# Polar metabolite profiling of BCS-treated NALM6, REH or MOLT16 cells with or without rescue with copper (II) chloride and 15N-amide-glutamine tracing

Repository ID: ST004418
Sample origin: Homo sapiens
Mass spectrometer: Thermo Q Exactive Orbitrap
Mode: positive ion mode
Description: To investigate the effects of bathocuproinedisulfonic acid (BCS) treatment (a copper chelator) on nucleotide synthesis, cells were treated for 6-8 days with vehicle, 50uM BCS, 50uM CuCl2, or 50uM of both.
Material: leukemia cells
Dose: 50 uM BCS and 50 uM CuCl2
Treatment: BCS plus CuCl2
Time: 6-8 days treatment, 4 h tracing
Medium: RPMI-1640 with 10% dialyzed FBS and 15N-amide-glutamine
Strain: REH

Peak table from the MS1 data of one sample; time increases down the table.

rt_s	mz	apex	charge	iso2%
7	154.990	7.7e5	-	-
18	124.079	1.7e5	-	-
19	124.082	5.4e5	-	-
19	124.093	3.0e5	-	-
19	126.094	1.3e5	-	-
19	96.068	8.8e4	-	-
19	205.086	7.7e4	-	-
21	193.072	8.9e4	-	-
21	159.088	8.8e4	-	-
21	152.093	7.8e4	-	-
21	254.124	7.6e4	-	-
21	196.083	7.6e4	-	-
22	435.218	8.2e4	-	-
24	242.124	8.0e4	-	-
24	88.095	7.5e4	-	-
24	237.146	7.4e4	-	-
30	99.079	4.8e5	-	-
30	99.068	1.6e5	-	-
30	98.075	8.0e4	-	-
30	98.068	7.5e4	-	-
34	184.108	1.7e5	-	-
34	181.145	1.0e5	-	-
34	227.114	8.8e4	-	-
34	145.061	8.6e4	-	-
36	124.051	3.7e5	-	-
36	168.113	3.1e5	-	-
36	113.107	2.9e5	-	-
36	222.135	1.9e5	-	-
36	224.114	1.8e5	-	-
36	236.114	1.6e5	-	-
36	206.140	1.6e5	-	-
36	211.119	1.6e5	-	-
36	102.074	1.5e5	-	-
36	218.104	1.5e5	-	-
36	231.135	1.5e5	-	-
36	238.129	1.3e5	-	-
36	91.050	1.2e5	-	-
36	234.135	1.2e5	-	-
36	187.119	1.2e5	-	-
36	265.140	1.0e5	-	-
36	251.125	9.8e4	-	-
36	261.145	9.5e4	-	-
36	124.096	8.6e4	-	-
36	124.040	7.8e4	-	-
36	188.103	7.6e4	-	-
37	217.119	1.7e5	-	-
37	233.151	1.3e5	-	-
37	127.062	8.2e4	-	-
37	162.103	7.7e4	-	-
37	128.046	7.4e4	-	-
39	139.062	1.9e5	-	-
39	103.050	1.1e5	-	-
39	208.083	7.6e4	-	-
39	157.061	7.4e4	-	-
40	237.196	4.4e5	-	-
40	99.068	1.2e5	-	-
40	124.102	8.4e4	-	-
40	431.383	8.0e4	-	-
40	156.102	7.6e4	-	-
42	438.220	8.5e4	-	-
42	302.242	7.9e4	-	-
43	124.082	4.5e5	-	-
52	205.120	8.0e4	-	-
58	238.199	7.5e4	-	-
64	461.207	8.2e4	-	-
76	136.087	3.9e5	-	-
81	124.095	8.9e4	-	-
86	182.191	4.5e5	-	-
89	98.048	8.2e4	-	-
90	136.087	9.4e5	-	-
90	141.077	6.1e5	-	-
90	182.093	2.9e5	-	-
90	209.104	2.8e5	-	-
90	210.099	2.5e5	-	-
90	191.093	2.4e5	-	-
90	180.088	2.3e5	-	-
90	181.072	2.2e5	-	-
90	236.114	2.1e5	-	-
90	157.072	2.0e5	-	-
90	233.114	1.9e5	-	-
90	225.098	1.8e5	-	-
90	198.088	1.5e5	-	-
90	211.083	1.5e5	-	-
90	207.088	1.5e5	-	-
90	240.109	1.3e5	-	-
90	252.109	1.3e5	-	-
90	127.062	1.3e5	-	-
90	263.124	1.2e5	-	-
90	227.114	1.2e5	-	-
90	221.114	1.2e5	-	-
90	188.103	1.2e5	-	-
90	196.083	1.2e5	-	-
90	166.061	1.2e5	-	-
90	157.061	1.1e5	-	-
90	239.114	1.1e5	-	-
90	248.114	1.0e5	-	-
90	168.088	9.8e4	-	-
90	204.088	9.8e4	-	-
90	254.124	9.6e4	-	-
90	234.098	9.4e4	-	-
90	147.077	9.2e4	-	-
90	228.109	9.0e4	-	-
90	171.077	8.8e4	-	-
90	245.114	8.6e4	-	-
90	259.129	8.5e4	-	-
90	193.073	8.4e4	-	-
90	173.082	8.0e4	-	-
90	159.088	7.9e4	-	-
95	124.092	3.7e5	-	-
95	86.079	3.0e5	-	-
96	86.084	2.4e5	-	-
98	124.093	1.3e5	-	-
99	814.557	5.9e5	1	-
99	789.542	2.5e5	-	-
99	625.516	2.3e5	-	-
101	902.572	8.9e5	1	-
101	836.538	7.9e5	1	-
101	840.567	7.3e5	1	-
101	762.523	5.8e5	1	-
101	943.414	5.2e5	1	-
101	812.540	4.2e5	1	-
101	876.554	3.4e5	1	-
101	870.371	2.8e5	-	-
101	930.425	2.4e5	-	-
101	932.621	2.3e5	-	-
101	86.950	2.0e5	-	-
101	578.522	1.1e5	-	-
101	100.509	9.7e4	-	-
102	838.552	8.1e5	1	-
102	885.363	7.9e5	1	-
102	627.532	7.5e5	1	-
102	663.452	4.2e5	-	-
102	887.561	3.7e5	1	35
102	654.330	3.0e5	-	-
102	89.841	2.7e5	-	-
102	930.605	2.7e5	1	-
102	87.510	2.3e5	-	-
102	878.565	2.1e5	-	-
102	603.535	2.0e5	-	-
102	629.547	2.0e5	-	-
102	662.571	1.7e5	-	-
102	885.543	1.2e5	-	-
104	788.540	5.6e5	-	-
105	748.520	9.4e5	1	-
105	700.567	6.4e5	1	-
105	674.281	5.5e5	-	-
105	740.520	5.2e5	1	-
105	680.475	4.8e5	1	-
105	918.370	4.1e5	1	-
105	822.596	3.7e5	1	-
105	882.597	3.3e5	-	-
105	884.611	3.1e5	1	-
105	352.320	3.0e5	-	-
105	577.517	2.7e5	-	-
105	702.537	2.5e5	-	-
105	284.069	2.5e5	-	-
105	901.342	2.4e5	1	-
105	336.325	2.0e5	-	-
105	728.519	1.9e5	-	-
105	802.663	1.9e5	-	-
105	684.198	1.8e5	-	-
105	638.569	1.8e5	-	-
105	685.198	1.6e5	-	-
107	794.564	9.2e5	1	-
107	766.531	9.2e5	1	-
107	756.547	8.8e5	1	-
107	818.603	8.7e5	1	-
107	822.633	8.6e5	1	-
107	774.630	8.3e5	1	-
107	718.535	8.2e5	1	-
107	796.579	8.2e5	1	-
107	87.399	7.9e5	-	-
107	862.623	7.7e5	1	-
107	854.563	7.7e5	1	-
107	84.620	6.8e5	-	-
107	864.641	6.4e5	1	26
107	813.679	6.3e5	-	-
107	800.611	6.1e5	1	26
107	776.550	5.2e5	1	-
107	778.568	5.1e5	1	-
107	82.955	5.0e5	-	-
107	89.842	4.4e5	-	-
107	81.394	4.4e5	-	-
107	86.951	4.3e5	-	-
107	90.066	4.3e5	-	-
107	84.507	4.1e5	-	-
107	880.584	4.1e5	1	-
107	869.367	4.1e5	-	-
107	716.555	4.0e5	1	-
107	87.511	3.8e5	-	-
107	804.549	3.8e5	-	-
107	886.399	3.6e5	1	-
107	774.536	3.3e5	1	-
107	84.285	3.2e5	-	-
107	704.519	3.2e5	1	-
107	842.656	3.1e5	1	-
107	780.584	3.0e5	1	-
107	754.531	2.9e5	-	-
107	85.398	2.7e5	-	-
107	87.623	2.7e5	-	-
107	81.618	2.6e5	-	-
107	672.270	2.5e5	-	-
107	312.100	2.4e5	-	-
107	716.519	2.4e5	-	-
107	87.398	2.3e5	-	-
107	87.175	2.2e5	-	-
107	676.297	2.2e5	-	-
107	90.177	2.2e5	-	-
107	89.954	2.2e5	-	-
107	84.619	2.1e5	-	-
107	83.067	2.1e5	-	-
107	88.289	2.1e5	-	-
107	842.580	2.1e5	-	-
107	691.308	1.9e5	-	-
107	526.362	1.9e5	-	-
107	449.148	1.8e5	-	-
107	81.506	1.8e5	-	-
107	87.063	1.8e5	-	-
107	92.957	1.6e5	-	-
107	764.517	1.6e5	-	-
107	79.841	1.5e5	-	-
107	688.582	1.5e5	-	-
107	84.732	1.5e5	-	-
107	82.954	1.3e5	-	-
107	80.065	1.3e5	-	-
107	90.514	1.3e5	-	-
107	740.555	1.2e5	-	-
108	720.550	5.7e5	1	-
108	256.850	4.7e5	-	-
108	466.175	3.6e5	-	-
108	799.600	3.5e5	-	-
108	664.459	3.3e5	-	-
108	538.521	3.2e5	-	-
108	681.520	2.8e5	-	-
108	800.648	2.6e5	-	-
108	742.534	2.5e5	1	-
108	576.410	2.5e5	-	-
108	824.611	2.4e5	-	-
108	620.434	2.2e5	-	-
108	722.507	2.2e5	-	-
108	664.526	1.8e5	-	-
108	646.574	1.5e5	-	-
108	184.070	1.5e5	-	-
108	690.502	1.4e5	-	-
112	680.517	5.9e5	-	-
112	352.159	2.9e5	-	-
112	870.991	2.4e5	-	-
112	356.242	2.1e5	-	-
112	406.999	2.0e5	-	-
112	354.335	1.6e5	-	-
112	237.112	1.6e5	-	-
112	462.966	1.6e5	-	-
112	690.538	1.6e5	-	-
112	392.253	1.5e5	-	-
112	387.192	1.4e5	-	-
112	308.279	1.4e5	-	-
114	701.553	4.2e5	-	-
114	329.004	3.0e5	-	-
114	449.348	2.6e5	-	-
114	338.341	2.6e5	-	-
114	295.189	2.5e5	-	-
114	312.325	2.1e5	-	-
114	369.237	2.1e5	-	-
114	255.122	2.0e5	-	-
114	475.087	2.0e5	-	-
114	221.117	1.8e5	-	-
114	293.174	1.4e5	-	-
114	433.330	1.1e5	-	-
115	184.073	7.3e5	-	-
115	648.627	2.4e5	-	-
115	675.538	2.0e5	-	-
115	78.174	1.4e5	-	-
115	689.554	1.4e5	-	-
115	294.205	1.2e5	-	-
115	265.179	1.2e5	-	-
117	124.082	2.8e5	-	-
117	144.113	2.3e5	-	-
117	184.108	2.2e5	-	-
117	171.088	2.1e5	-	-
117	150.066	1.9e5	-	-
117	211.119	1.8e5	-	-
117	218.104	1.8e5	-	-
117	313.142	1.4e5	-	-
117	123.075	1.2e5	-	-
118	343.152	8.2e5	-	-
118	119.082	6.7e5	-	-
118	123.079	6.5e5	-	-
118	421.317	6.4e5	1	-
118	118.065	6.3e5	-	-
118	705.579	4.6e5	-	-
118	441.126	4.3e5	-	-
118	522.356	3.3e5	-	-
118	327.007	3.1e5	-	-
118	373.174	2.8e5	-	-
118	257.185	2.5e5	-	-
118	485.358	2.4e5	-	-
118	87.511	2.4e5	-	-
118	84.285	2.1e5	-	-
118	209.117	1.9e5	-	-
118	85.398	1.9e5	-	-
118	362.758	1.8e5	-	-
118	276.195	1.8e5	-	-
118	269.210	1.8e5	-	-
118	100.051	1.7e5	-	-
118	369.350	1.6e5	-	-
118	453.368	1.4e5	-	-
118	702.560	1.4e5	-	-
118	195.139	1.4e5	-	-
118	193.123	1.4e5	-	-
118	251.200	1.1e5	-	-
120	476.004	2.1e5	-	-
121	524.372	8.8e5	1	-
121	105.034	4.6e5	-	-
121	295.210	1.7e5	-	-
121	211.170	1.5e5	-	-
123	264.078	7.6e5	-	-
123	365.094	6.2e5	1	-
123	309.226	2.2e5	-	-
123	487.099	1.2e5	-	-
124	176.071	6.6e5	-	-
124	496.340	6.6e5	1	-
124	288.252	3.6e5	-	-
124	266.075	2.7e5	-	-
124	378.986	2.3e5	-	-
124	473.083	2.0e5	-	-
124	192.139	1.8e5	-	-
124	356.013	1.6e5	-	-
124	163.112	1.2e5	-	-
124	211.133	1.1e5	-	-
124	88.022	1.0e5	-	-
125	251.185	4.8e5	-	-
125	209.154	2.4e5	-	-
125	520.333	1.8e5	-	-
125	205.159	1.8e5	-	-
125	272.221	1.6e5	-	-
125	128.107	1.3e5	-	-
125	393.158	1.2e5	-	-
125	357.087	1.2e5	-	-
127	139.074	1.9e5	-	-
127	250.062	1.6e5	-	-
127	242.175	1.5e5	-	-
127	155.107	1.3e5	-	-
127	153.091	1.2e5	-	-
127	101.060	1.1e5	-	-
128	476.306	2.1e5	-	-
128	502.041	1.6e5	-	-
128	175.148	1.1e5	-	-
130	198.186	3.7e5	-	-
130	309.125	2.5e5	-	-
130	208.170	1.6e5	-	-
130	237.169	1.5e5	-	-
130	163.148	1.3e5	-	-
130	330.053	1.1e5	-	-
131	380.035	3.8e5	-	-
131	302.243	2.7e5	-	-
131	432.279	2.6e5	-	-
131	211.097	1.9e5	-	-
131	180.175	1.8e5	-	-
131	289.248	1.6e5	-	-
133	216.196	2.4e5	-	-
133	132.077	8.9e4	-	-
134	388.253	3.3e5	-	-
134	123.075	1.7e5	-	-
136	349.067	4.3e5	-	-
136	193.144	3.2e5	-	-
136	124.083	2.7e5	-	-
136	124.083	2.6e5	-	-
136	193.159	1.6e5	-	-
136	236.047	1.4e5	-	-
136	410.325	1.2e5	-	-
136	181.159	1.1e5	-	-
137	212.165	6.4e5	-	-
137	344.226	4.8e5	-	-
137	230.175	3.2e5	-	-
137	163.133	2.3e5	-	-
137	183.102	1.4e5	-	-
137	200.165	1.3e5	-	-
137	468.974	1.0e5	-	-
137	178.159	9.9e4	-	-
137	179.130	9.6e4	-	-
137	102.128	9.3e4	-	-
139	210.135	1.4e5	-	-
139	343.294	1.3e5	-	-
139	154.061	1.2e5	-	-
139	433.330	1.0e5	-	-
140	157.136	5.2e5	-	-
140	358.367	1.7e5	-	-
142	300.200	5.8e5	-	-
142	222.032	4.5e5	-	-
142	283.174	4.2e5	-	-
142	427.095	2.1e5	-	-
142	461.358	1.8e5	-	-
142	180.102	1.5e5	-	-
143	256.175	4.5e5	-	-
143	400.242	2.1e5	-	-
145	445.051	5.7e5	-	-
145	198.149	3.9e5	-	-
145	214.180	2.9e5	-	-
145	174.149	2.1e5	-	-
145	111.067	1.9e5	-	-
